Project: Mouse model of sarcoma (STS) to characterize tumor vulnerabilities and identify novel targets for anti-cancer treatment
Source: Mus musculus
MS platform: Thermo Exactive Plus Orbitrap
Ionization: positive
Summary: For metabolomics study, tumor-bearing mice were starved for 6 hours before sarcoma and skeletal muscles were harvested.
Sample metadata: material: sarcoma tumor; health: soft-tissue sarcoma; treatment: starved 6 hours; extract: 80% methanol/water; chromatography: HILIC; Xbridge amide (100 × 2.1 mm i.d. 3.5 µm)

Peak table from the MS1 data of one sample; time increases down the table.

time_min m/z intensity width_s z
9.34 705.902 6.3e4 12 -
9.34 128.944 5.9e4 16 -
9.34 547.983 5.9e4 6 -
9.34 701.909 5.8e4 8 -
9.34 108.250 5.6e4 6 -
9.34 582.899 5.6e4 12 -
9.34 549.884 5.5e4 6 -
9.34 672.997 5.4e4 5 -
9.34 164.996 5.3e4 13 -
9.36 468.947 4.4e5 8 -
9.36 579.971 3.9e5 7 -
9.36 639.000 2.6e5 8 -
9.36 376.943 2.1e5 12 -
9.36 360.947 2.1e5 10 -
9.36 427.946 2.1e5 9 -
9.36 411.011 2.0e5 13 -
9.36 328.937 1.9e5 12 -
9.36 442.950 1.8e5 9 -
9.36 660.965 1.8e5 9 -
9.36 599.939 1.7e5 8 -
9.36 212.972 1.7e5 13 -
9.36 673.954 1.7e5 8 -
9.36 539.471 1.6e5 7 -
9.36 832.902 1.4e5 10 -
9.36 669.962 1.3e5 6 -
9.36 714.956 1.2e5 8 -
9.36 310.987 1.2e5 12 -
9.36 688.960 1.0e5 8 -
9.36 685.934 1.0e5 8 -
9.36 580.473 9.7e4 7 -
9.36 751.963 8.3e4 7 -
9.36 510.451 7.9e4 7 -
9.36 742.967 7.8e4 8 -
9.36 662.476 7.2e4 5 -
9.36 283.015 7.0e4 6 -
9.36 447.913 6.9e4 10 -
9.36 518.438 6.4e4 8 -
9.36 563.432 5.6e4 8 -
9.38 520.921 3.7e5 12 -
9.38 90.977 3.1e5 13 -
